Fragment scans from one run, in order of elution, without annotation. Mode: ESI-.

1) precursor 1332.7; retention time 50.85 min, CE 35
strong (10-100%):
1289.6 1290.6
weak (0-10%):
1271.6 1272.7

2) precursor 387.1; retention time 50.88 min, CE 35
strong (10-100%):
341.2
weak (0-10%):
369.3

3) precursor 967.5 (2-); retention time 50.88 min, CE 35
strong (10-100%):
945.8

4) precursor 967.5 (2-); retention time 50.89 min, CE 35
strong (10-100%):
945.5
weak (0-10%):
922.5

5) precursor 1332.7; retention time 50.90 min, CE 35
strong (10-100%):
1289.6 1290.6
weak (0-10%):
1272.7 1271.6 1316.7 968.7

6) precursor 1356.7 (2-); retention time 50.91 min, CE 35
strong (10-100%):
1335.0 1325.9 1342.0 1736.9 1332.8 1319.9 1310.7 1303.8 1737.8 976.5
weak (0-10%):
1339.4 1317.1 1288.9 1411.7

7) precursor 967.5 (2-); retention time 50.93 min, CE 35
strong (10-100%):
945.6

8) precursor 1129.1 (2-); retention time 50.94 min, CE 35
strong (10-100%):
1056.5 1183.6 1964.7 1057.5 1184.6 1105.2 1153.6 1165.6 1026.5 1038.7 1154.6
weak (0-10%):
1027.5 1111.6 1085.2

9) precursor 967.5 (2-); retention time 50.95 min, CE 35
strong (10-100%):
945.8

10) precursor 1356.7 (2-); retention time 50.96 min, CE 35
strong (10-100%):
1335.3 1325.8 1334.7 1736.8 1332.9 1320.0 1326.4 1737.8 976.5 1311.2 1304.0 1338.6 1341.6 1307.8

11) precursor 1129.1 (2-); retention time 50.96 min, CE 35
strong (10-100%):
1056.6 1183.6 1026.6 1165.6 1153.7
weak (0-10%):
1038.7 1105.1 1113.7 1077.8 1098.4 1043.5 1057.2

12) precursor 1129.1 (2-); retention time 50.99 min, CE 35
strong (10-100%):
1056.5 1183.6 1057.6 1153.6 1026.7 1184.6 1165.6 1105.3
weak (0-10%):
1154.6 1968.5 1166.6 1038.6 1039.7 1027.7

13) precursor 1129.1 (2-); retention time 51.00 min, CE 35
strong (10-100%):
1056.5 1183.7 1989.6 1165.6 1153.6 1026.5 1038.6 1998.8
weak (0-10%):
1183.1 1111.0 1114.4 1105.1 1112.0

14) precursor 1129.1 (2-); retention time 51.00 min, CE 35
strong (10-100%):
1056.5 1183.6 1057.6 1184.6 1026.5 1153.7 1166.6 1027.5 1165.6
weak (0-10%):
1105.4 1058.6 1185.7 1154.6 1038.4

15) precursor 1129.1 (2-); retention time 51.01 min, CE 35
strong (10-100%):
1057.6 1056.7 1184.7 1183.6 1058.6 1185.6 1166.7 1154.6 1027.5 1165.9 1026.5 1153.6 1038.7
weak (0-10%):
1167.7

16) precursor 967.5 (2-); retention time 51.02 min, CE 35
strong (10-100%):
945.6
weak (0-10%):
949.8 782.9 923.5

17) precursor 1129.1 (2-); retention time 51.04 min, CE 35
strong (10-100%):
1056.5 1183.6 1057.6 1184.7 1026.5 1153.6 1165.6
weak (0-10%):
1038.6 1154.5 1105.2 1979.8 1027.6 1166.8 1039.4

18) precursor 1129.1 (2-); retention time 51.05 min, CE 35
strong (10-100%):
1056.6 1183.6 1153.7 1026.6 1165.7 1038.6
weak (0-10%):
1105.1 1991.3 1110.9 1153.0 1069.5 1114.3

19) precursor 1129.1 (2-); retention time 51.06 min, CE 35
strong (10-100%):
1056.5 1183.6 1057.6 1184.6 1153.7 1026.6 1165.6 1166.7 1038.5
weak (0-10%):
1154.5 1058.6 1027.6 1185.7 1105.9

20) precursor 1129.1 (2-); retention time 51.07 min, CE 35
strong (10-100%):
1057.6 1056.6 1184.7 1183.6 1058.5 1166.6 1185.6 1027.5 1026.5 1154.6 1153.6 1165.5 1039.5
weak (0-10%):
1028.6

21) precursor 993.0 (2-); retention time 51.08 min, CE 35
strong (10-100%):
975.3 962.3 969.2
weak (0-10%):
1394.7 953.2 970.6 984.4 960.4 971.7 1395.8 976.2 1429.8 1314.7 671.5

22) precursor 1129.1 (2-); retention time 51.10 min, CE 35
strong (10-100%):
1056.6 1183.6 1057.6 1184.6 1026.6 1153.6 1165.6 1154.7 1038.6 1166.6
weak (0-10%):
1027.6 1105.4 1058.6 1185.7

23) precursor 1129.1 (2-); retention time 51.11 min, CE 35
strong (10-100%):
1057.5 1056.6 1184.6 1183.6 1185.6 1058.6 1027.6 1026.5 1154.6 1153.6 1166.7 1165.7
weak (0-10%):
1105.8 1039.6

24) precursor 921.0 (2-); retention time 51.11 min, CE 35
strong (10-100%):
801.3 1602.9 757.9 758.8 856.8 1604.0 1402.7 885.6 749.0 766.3 857.7 765.4 1725.9 1695.9

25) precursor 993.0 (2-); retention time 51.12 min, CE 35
strong (10-100%):
975.1 962.1 969.1
weak (0-10%):
971.1 960.0 1394.8 969.8 1411.8 953.2 859.6 783.0 1430.0 971.7 868.8

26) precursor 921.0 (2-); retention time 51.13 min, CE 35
strong (10-100%):
856.8 758.2 801.2 1603.9 1602.8 807.9 439.4 862.9 749.2 636.2 766.0 1696.8 1402.9 885.2

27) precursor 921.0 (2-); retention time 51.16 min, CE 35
strong (10-100%):
857.1 758.2 1602.8 801.1 1603.9 765.9 808.3 1402.8 1725.7 749.0 1695.9 1604.9 1726.9 740.5

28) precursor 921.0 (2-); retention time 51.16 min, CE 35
strong (10-100%):
856.7 758.2 1603.0 1603.9 801.6 808.4 1696.0 765.7 749.4 801.0 862.7 1402.7 857.7 1531.9

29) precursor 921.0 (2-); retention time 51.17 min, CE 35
strong (10-100%):
758.3 857.2 1603.8 801.9 759.1 1602.8 1697.1 858.1 808.4 749.2 1403.7 766.2 1697.9 1294.8

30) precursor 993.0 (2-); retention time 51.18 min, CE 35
strong (10-100%):
975.3 962.3 969.4 971.4
weak (0-10%):
960.3 976.3 953.0 953.9 1394.6 868.5 696.9 1933.1 1395.7 555.3

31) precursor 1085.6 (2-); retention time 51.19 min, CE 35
strong (10-100%):
1056.5 1057.6 1026.6
weak (0-10%):
1038.7 721.5 1096.6 1067.2 982.1 477.4 1097.6 1062.3 923.2 1039.6 511.5

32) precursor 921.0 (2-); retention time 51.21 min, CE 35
strong (10-100%):
801.2 758.2 1602.9 857.3 1695.9 1603.8 885.2 1402.7 1605.0 439.4 808.5 1696.8 1725.8 765.6

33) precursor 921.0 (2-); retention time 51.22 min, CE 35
strong (10-100%):
1602.9 856.9 1604.0 758.6 808.5 1402.7 801.1 1695.9 758.0 885.1 439.3 1531.8 765.5 1532.9

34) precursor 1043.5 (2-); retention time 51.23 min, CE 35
strong (10-100%):
1025.8 1012.8 1003.8
weak (0-10%):
1019.5 1020.2 1022.2 1021.6 1395.7 1394.7 1026.7 868.4 917.8 1429.7 1016.7

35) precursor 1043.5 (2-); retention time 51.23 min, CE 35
strong (10-100%):
1025.7 1012.7 1021.6 1985.0 1019.6 1003.7
weak (0-10%):
1394.8 1411.8 997.8 1314.6 917.6 859.7 1020.2 1016.7

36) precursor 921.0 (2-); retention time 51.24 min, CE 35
strong (10-100%):
857.2 1603.8 758.9 1605.1 765.9 758.0 1696.9 1726.7 801.2 1403.8 890.9 749.7 1602.8 701.7

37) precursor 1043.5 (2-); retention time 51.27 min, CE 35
strong (10-100%):
1025.8 1012.8 1021.9 1019.9
weak (0-10%):
1004.1 1003.5 1394.7 1395.8 1011.1 1034.7 1026.8 1028.4 998.1

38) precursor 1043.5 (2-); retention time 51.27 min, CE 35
strong (10-100%):
1025.7 1012.6 1021.7 1003.7 1019.5
weak (0-10%):
1394.9 917.6 1429.6 1010.5 1411.7 1028.8 1016.6 656.5 997.7

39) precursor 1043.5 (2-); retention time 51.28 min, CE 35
strong (10-100%):
1026.2 1013.1 1022.3 1013.7 1020.3
weak (0-10%):
1004.0 1395.7 1990.9 1011.1 1395.1 998.2 1004.7 1430.7 868.7

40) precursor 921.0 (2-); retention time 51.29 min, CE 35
strong (10-100%):
758.4 1603.9 857.2 1605.0 1697.0 749.1 765.7 801.6 885.3 808.0 1602.8 1403.8 1402.5 1698.2

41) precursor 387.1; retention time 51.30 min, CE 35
strong (10-100%):
341.1
weak (0-10%):
369.1 343.3 161.0

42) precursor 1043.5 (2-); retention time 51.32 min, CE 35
strong (10-100%):
1025.8 1012.8 1019.9 1003.9 1021.5
weak (0-10%):
1022.1 1394.8 1010.5 1026.7 1028.8 1429.9 1034.8 997.8 1017.3

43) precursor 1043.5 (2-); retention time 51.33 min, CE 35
strong (10-100%):
1025.6 1012.5 1019.7 1021.5
weak (0-10%):
1003.6 1411.8 1394.9 877.6 999.5 1314.7 1016.5 1013.3 1010.7 1020.8

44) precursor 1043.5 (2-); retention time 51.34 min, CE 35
strong (10-100%):
1026.3 1013.2 1929.5 1020.0 1022.1
weak (0-10%):
1004.2 1012.5 1395.8 1430.7 1020.7 1017.3 998.1 1035.1 860.0

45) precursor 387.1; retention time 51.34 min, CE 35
strong (10-100%):
341.1
weak (0-10%):
369.2 351.4

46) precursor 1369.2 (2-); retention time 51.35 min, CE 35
strong (10-100%):
1347.2 1325.2
weak (0-10%):
1932.0

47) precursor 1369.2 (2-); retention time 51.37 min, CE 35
strong (10-100%):
1347.1 1325.2

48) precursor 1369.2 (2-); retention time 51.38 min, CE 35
strong (10-100%):
1347.5 1325.6

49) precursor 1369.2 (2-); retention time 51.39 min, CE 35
strong (10-100%):
1347.2 1325.2

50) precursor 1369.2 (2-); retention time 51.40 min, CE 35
strong (10-100%):
1347.9 1325.9

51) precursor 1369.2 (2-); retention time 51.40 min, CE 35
strong (10-100%):
1348.3 1326.3

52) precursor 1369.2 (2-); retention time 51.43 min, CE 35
strong (10-100%):
1347.2 1325.2

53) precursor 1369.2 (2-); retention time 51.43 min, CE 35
strong (10-100%):
1347.6 1325.6
weak (0-10%):
1981.3

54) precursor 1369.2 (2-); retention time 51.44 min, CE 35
strong (10-100%):
1347.1 1325.2

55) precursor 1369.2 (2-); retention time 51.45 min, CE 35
strong (10-100%):
1348.0 1326.0

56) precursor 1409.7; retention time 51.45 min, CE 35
strong (10-100%):
1361.6 1264.7 1391.7 1379.7 1373.6 1264.1 1276.6
weak (0-10%):
1280.7 1165.5 1148.5 1211.8 1150.5 1158.6 1193.6

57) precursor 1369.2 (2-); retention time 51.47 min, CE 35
strong (10-100%):
1347.5 1325.6
weak (0-10%):
1985.7

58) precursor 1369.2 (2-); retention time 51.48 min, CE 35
strong (10-100%):
1347.2 1325.3

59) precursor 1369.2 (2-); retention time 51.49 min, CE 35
strong (10-100%):
1347.9 1325.9

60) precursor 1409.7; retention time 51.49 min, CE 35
strong (10-100%):
1264.7 1361.6 1391.6 1379.7 1373.6 1276.6
weak (0-10%):
1280.6 1264.1 1165.7 1211.5 1158.6 1246.5 1150.6 1262.6

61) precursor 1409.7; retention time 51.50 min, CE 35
strong (10-100%):
1362.7 1361.6 1265.7 1392.7 1264.6 1391.7 1380.7 1379.7 1374.7 1373.7 1276.7 1264.0 1277.7
weak (0-10%):
1281.7

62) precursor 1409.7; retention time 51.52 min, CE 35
strong (10-100%):
1264.6 1361.6 1379.7 1391.6 1373.6
weak (0-10%):
1276.6 1158.7 1280.6 1193.7 1150.5 1148.6 1258.7 1165.7 1246.7

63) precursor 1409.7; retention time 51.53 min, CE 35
strong (10-100%):
1362.7 1265.6 1380.7 1392.6 1264.6 1379.8 1361.7 1391.7 1374.6 1277.8 1373.6
weak (0-10%):
1281.6 1280.6 1276.6

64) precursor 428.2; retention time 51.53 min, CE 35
strong (10-100%):
368.2
weak (0-10%):
392.0

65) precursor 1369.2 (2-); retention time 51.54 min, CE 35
strong (10-100%):
1348.3 1326.4

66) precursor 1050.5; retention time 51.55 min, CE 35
strong (10-100%):
1032.5 885.4 674.4 374.2 733.5
weak (0-10%):
489.3 841.5 988.7 675.5 715.4 656.5 804.6 357.4

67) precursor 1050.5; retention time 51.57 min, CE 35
strong (10-100%):
1032.5 674.4 374.3 885.4 733.5
weak (0-10%):
841.6 489.4 988.7 715.5 656.4 675.4 357.3 471.4

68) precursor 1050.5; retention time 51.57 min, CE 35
strong (10-100%):
1033.5 1032.5 674.4 374.2 885.4 733.4 675.4 489.3 886.5 734.6 841.5
weak (0-10%):
842.5 989.6 715.4

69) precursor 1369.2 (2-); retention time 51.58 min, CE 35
strong (10-100%):
1348.3 1326.3

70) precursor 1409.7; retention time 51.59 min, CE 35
strong (10-100%):
1362.6 1361.6 1380.7 1392.7 1264.7 1265.7 1379.6 1391.6 1264.1 1374.6 1276.7 1373.6
weak (0-10%):
1277.7 1165.7

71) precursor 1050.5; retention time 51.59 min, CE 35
strong (10-100%):
1034.5 1033.5 886.5 734.5 675.5 374.3 887.4
weak (0-10%):
676.5 375.3 735.5 674.5 733.5 490.4 489.3

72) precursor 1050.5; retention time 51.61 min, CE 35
strong (10-100%):
1032.5 885.4 674.4 733.5 374.3
weak (0-10%):
841.5 489.4 988.6 715.5 804.5 803.5 675.4 656.4 560.4

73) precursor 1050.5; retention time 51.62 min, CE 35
strong (10-100%):
1032.6 1033.6 674.4 733.4 885.4 374.2 675.5 489.3
weak (0-10%):
886.5 734.5 841.5 988.5 842.5 375.4

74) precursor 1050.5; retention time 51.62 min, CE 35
strong (10-100%):
1033.6 1034.6 886.5 374.3 675.5 734.6 887.6 733.6
weak (0-10%):
375.3 490.4 674.4 842.6 676.4 735.5

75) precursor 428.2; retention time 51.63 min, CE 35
strong (10-100%):
368.3
weak (0-10%):
392.1 393.0 410.3

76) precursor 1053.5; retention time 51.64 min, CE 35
strong (10-100%):
1035.6 1034.5 888.4 844.4 675.4 676.5 887.4 735.8 375.3 374.2 734.9
weak (0-10%):
677.5 678.7 472.2

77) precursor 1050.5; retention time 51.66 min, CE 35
strong (10-100%):
1032.6 1033.5 733.4 885.4 374.3 674.4 886.4 675.4 489.3 734.5 841.5
weak (0-10%):
842.6 375.2 715.3

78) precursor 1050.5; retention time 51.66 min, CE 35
strong (10-100%):
1033.5 1034.6 675.5 734.4 886.5 374.2
weak (0-10%):
674.5 885.9 733.5 375.3 887.6 676.5 842.5 989.6

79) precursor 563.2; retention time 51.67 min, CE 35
strong (10-100%):
448.3 404.3 222.2
weak (0-10%):
221.0 413.3 243.2 358.1 301.1 545.3 349.1 204.1 362.4

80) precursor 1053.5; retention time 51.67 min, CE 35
strong (10-100%):
1034.5 1035.6 734.4 676.4 735.6
weak (0-10%):
887.4 843.5 886.5 374.4 375.4 677.4 674.6 675.6 736.5

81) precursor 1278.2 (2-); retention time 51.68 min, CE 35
strong (10-100%):
1256.3 1234.4

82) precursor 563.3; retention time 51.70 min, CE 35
strong (10-100%):
448.3 404.2
weak (0-10%):
222.1 221.2 204.0 413.2 358.3 243.2 305.2

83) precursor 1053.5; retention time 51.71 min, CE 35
strong (10-100%):
1035.5 1034.5 735.4 736.5 676.5
weak (0-10%):
374.2 375.3 887.5 675.6 888.5 843.6 991.6 886.5 734.5

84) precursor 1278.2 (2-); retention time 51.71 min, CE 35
strong (10-100%):
1256.2 1234.4 1256.8
weak (0-10%):
1247.2 1225.5

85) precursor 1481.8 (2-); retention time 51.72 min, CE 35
strong (10-100%):
1459.7 1437.8
weak (0-10%):
1994.5 1460.3

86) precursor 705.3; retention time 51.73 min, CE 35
strong (10-100%):
659.2 497.4
weak (0-10%):
621.5 650.9 633.1 283.0 615.4 638.2 581.1 570.4

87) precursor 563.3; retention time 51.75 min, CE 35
strong (10-100%):
448.2 404.3
weak (0-10%):
222.1 221.1 413.4 243.1 204.0 362.3 358.3 349.2

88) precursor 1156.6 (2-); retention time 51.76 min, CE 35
strong (10-100%):
1134.8 1112.8

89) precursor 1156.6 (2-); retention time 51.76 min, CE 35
strong (10-100%):
1134.5 1112.6

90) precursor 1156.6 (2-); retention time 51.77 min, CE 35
strong (10-100%):
1135.0 1112.9
weak (0-10%):
1134.4 1113.7

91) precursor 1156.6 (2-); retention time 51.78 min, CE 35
strong (10-100%):
1135.3 1113.1 1113.8

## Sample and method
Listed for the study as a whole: food metagenome, blank sample
Instrument: LTQ-FT (Thermo Fisher Scientific)
This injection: organism: food metagenome; food: Lactic acid bacteria beverages
Title: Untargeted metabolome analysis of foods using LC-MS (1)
